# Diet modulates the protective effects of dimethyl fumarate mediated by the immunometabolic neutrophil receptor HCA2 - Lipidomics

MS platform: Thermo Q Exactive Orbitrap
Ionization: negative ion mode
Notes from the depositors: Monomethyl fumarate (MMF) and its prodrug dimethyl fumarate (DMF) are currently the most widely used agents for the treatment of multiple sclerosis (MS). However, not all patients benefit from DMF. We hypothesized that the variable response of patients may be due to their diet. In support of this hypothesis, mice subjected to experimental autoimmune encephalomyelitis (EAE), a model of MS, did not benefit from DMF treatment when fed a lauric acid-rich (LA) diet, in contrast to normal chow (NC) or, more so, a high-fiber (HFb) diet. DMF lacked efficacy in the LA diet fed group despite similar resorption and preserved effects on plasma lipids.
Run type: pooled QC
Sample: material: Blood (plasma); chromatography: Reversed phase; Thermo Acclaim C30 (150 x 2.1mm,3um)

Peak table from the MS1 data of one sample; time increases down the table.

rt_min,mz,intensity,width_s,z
4.46,524.340,4.9e4,10,1
4.46,974.573,4.6e4,8,1
4.48,466.335,1.5e5,10,1
4.51,776.522,6.4e4,9,1
4.51,722.468,6.2e4,13,1
4.51,1283.653,4.1e4,8,1
4.53,447.351,5.5e4,37,-
4.56,501.318,5.0e5,14,1
4.56,648.475,1.6e5,11,1
4.56,694.481,7.2e4,9,1
4.56,684.452,3.8e4,9,1
4.58,452.282,4.3e4,9,1
4.61,423.330,1.4e5,9,1
4.61,591.468,1.1e5,12,1
4.63,477.307,5.6e5,10,1
4.63,1332.736,6.5e4,9,1
4.66,463.292,1.5e5,10,1
4.66,929.585,1.3e5,9,1
4.66,485.340,6.6e4,10,1
4.66,703.510,5.4e4,10,1
4.66,545.295,5.2e4,10,-
4.69,967.577,2.7e5,9,1
4.69,994.596,1.7e5,9,1
4.69,449.366,1.3e5,15,1
4.69,323.222,9.6e4,9,-
4.69,533.458,7.6e4,6,-
4.69,1165.691,7.5e4,10,1
4.69,340.213,7.4e4,9,-
4.69,977.607,7.0e4,9,1
4.69,683.936,5.6e4,18,1
4.69,737.422,5.4e4,9,-
4.69,510.884,5.1e4,15,-
4.69,709.437,5.1e4,9,1
4.69,724.878,5.0e4,43,-
4.69,459.198,4.2e4,9,-
4.69,799.137,4.1e4,9,-
4.69,646.861,4.0e4,21,-
4.69,527.185,3.7e4,9,-
4.71,588.901,2.1e5,16,1
4.71,520.913,1.9e5,18,1
4.71,293.177,1.4e5,13,1
4.71,656.890,1.1e5,27,1
4.71,602.917,8.6e4,21,-
4.71,534.929,7.1e4,18,1
4.71,378.155,7.0e4,13,-
4.71,452.925,6.3e4,27,-
4.71,413.366,6.2e4,9,-
4.71,471.349,6.0e4,16,1
4.71,615.949,5.7e4,46,-
4.71,578.872,5.7e4,15,-
4.71,1027.667,5.7e4,10,1
4.71,665.360,5.2e4,24,1
4.71,670.906,5.0e4,26,-
4.71,751.924,4.7e4,15,-
4.71,255.234,4.7e4,10,-
4.71,871.579,4.0e4,7,1
4.76,355.160,1.3e5,9,-
4.76,547.961,7.7e4,52,1
4.76,1249.697,6.3e4,9,1
4.76,515.332,6.0e4,12,1
4.76,473.365,5.2e4,29,1
4.78,281.250,1.2e5,9,1
4.78,441.089,1.0e5,37,-
4.78,947.595,4.4e4,13,1
4.78,411.209,4.1e4,6,-
4.78,757.166,3.9e4,6,-
4.78,585.490,3.8e4,6,-
4.78,689.178,3.6e4,5,-
4.80,708.492,2.8e5,7,1
4.80,622.413,1.4e5,13,1
4.80,562.391,1.1e5,11,1
4.80,349.238,9.3e4,6,1
4.80,732.373,7.7e4,11,1
4.80,366.228,6.4e4,7,1
4.80,800.361,6.1e4,9,1
4.80,936.337,5.1e4,11,1
4.80,868.349,4.8e4,13,1
4.80,1004.325,3.9e4,11,1
4.80,1265.638,3.6e4,7,1
4.83,536.375,5.4e5,11,1
4.83,663.476,1.7e5,11,1
4.83,603.454,1.6e5,11,1
4.83,664.385,1.1e5,11,1
4.83,729.183,8.2e4,8,1
4.83,311.297,4.2e4,9,1
4.83,417.152,3.7e4,9,-
4.83,407.123,3.6e4,7,-
4.86,666.439,3.9e5,12,1
4.86,606.418,2.1e5,10,1
4.86,701.531,7.9e4,9,1
4.86,734.427,4.4e4,10,1
4.91,958.573,1.2e5,14,1
4.91,689.491,1.1e5,12,-
4.91,629.469,6.9e4,15,1
4.93,475.381,4.6e4,17,-
4.95,1314.719,3.4e5,9,1
4.95,760.520,5.9e4,13,1
4.98,901.281,7.4e4,8,-
4.98,588.405,6.8e4,13,-
4.98,618.270,6.4e4,12,-
4.98,603.393,6.2e4,8,-
4.98,985.607,5.0e4,13,1
5.01,523.263,5.6e5,10,1
5.01,1157.562,5.2e5,8,1
5.01,1225.548,3.5e5,8,1
5.01,1441.893,3.3e5,5,1
5.01,873.230,3.3e5,11,1
5.01,832.290,3.1e5,10,1
5.01,679.223,3.0e5,8,1
5.01,1509.878,2.3e5,5,-
5.01,595.263,2.2e5,10,1
5.01,1293.534,1.9e5,10,1
5.01,659.238,1.6e5,8,1
5.01,591.250,1.6e5,8,1
5.01,1079.544,1.2e5,7,-
5.01,1038.574,1.2e5,7,-
5.01,968.265,1.1e5,11,1
5.01,1577.867,9.4e4,7,1
5.01,781.470,9.2e4,10,-
5.01,683.283,8.0e4,8,-
5.01,754.245,7.8e4,12,-
5.01,1320.583,7.6e4,8,-
5.01,1036.253,7.3e4,10,-
5.01,645.306,7.0e4,8,-
5.01,1104.240,6.0e4,9,-
5.01,935.200,5.6e4,8,-
5.01,344.005,5.6e4,10,-
5.01,617.254,5.4e4,7,-
5.01,758.505,4.9e4,12,-
5.01,465.035,4.8e4,10,-
5.01,1091.208,4.8e4,13,-
5.01,647.272,4.7e4,10,-
5.03,931.618,5.6e5,8,1
5.03,805.243,5.0e5,10,1
5.03,577.319,3.4e5,11,1
5.03,611.235,2.7e5,8,1
5.03,815.198,2.7e5,10,1
5.03,491.320,2.7e5,10,1
5.03,593.479,2.1e5,14,1
5.03,747.210,1.8e5,10,1
5.03,987.621,1.6e5,9,1
5.03,1235.502,1.3e5,9,-
5.03,1361.523,1.3e5,10,1
5.03,883.187,1.2e5,10,-
5.03,1147.532,1.1e5,8,-
5.03,829.214,1.1e5,8,-
5.03,663.250,1.1e5,10,1
5.03,731.238,1.0e5,8,-
5.03,1645.855,9.9e4,7,-
5.03,1011.557,9.6e4,7,-
5.03,648.426,9.5e4,11,-
5.03,693.238,9.2e4,10,-
5.03,615.295,8.9e4,8,-
5.03,887.246,8.1e4,13,1
5.03,863.201,7.8e4,13,1
5.03,761.226,7.7e4,5,-
5.03,897.201,7.6e4,10,-
5.03,955.234,6.9e4,13,1
5.03,465.569,5.9e4,10,-
5.03,931.189,5.9e4,13,-
5.03,425.365,5.9e4,18,-
5.03,822.232,5.4e4,10,-
5.03,985.246,5.3e4,12,-
5.03,999.179,5.3e4,12,-
5.03,867.213,5.3e4,10,-
5.03,547.307,5.2e4,10,-
5.03,405.189,4.7e4,9,-
5.03,1053.233,4.4e4,12,-
5.03,1172.228,4.1e4,12,-
5.06,941.218,2.6e5,13,1
5.06,1009.205,1.9e5,13,1
5.06,727.227,1.6e5,10,1
5.06,751.271,1.3e5,10,-
5.06,781.281,1.1e5,10,-
5.06,819.258,1.1e5,11,-
5.06,900.277,1.1e5,10,-
5.06,487.380,1.0e5,13,1
5.06,1429.510,9.9e4,8,1
5.06,1077.193,9.6e4,13,1
5.06,799.226,9.4e4,10,-
5.06,1231.680,8.6e4,7,1
5.06,713.294,7.3e4,10,-
5.06,951.174,7.2e4,10,-
5.06,1145.181,7.0e4,12,-
5.06,849.269,6.1e4,12,-
5.06,1023.222,6.0e4,10,-
5.06,917.258,5.9e4,10,-
5.06,686.257,5.4e4,12,-
5.06,1067.164,4.7e4,12,-
5.09,459.328,1.2e5,22,-
5.09,795.214,8.8e4,13,-
5.09,1213.170,4.8e4,13,-
5.12,778.531,2.4e5,13,1
5.12,752.516,2.4e5,11,1
5.15,573.454,9.2e4,55,-
5.19,677.489,5.9e4,9,1
5.19,665.490,4.1e4,10,-
5.19,862.608,3.9e4,9,1
5.21,978.598,2.6e5,9,1
5.21,937.584,5.4e4,7,1
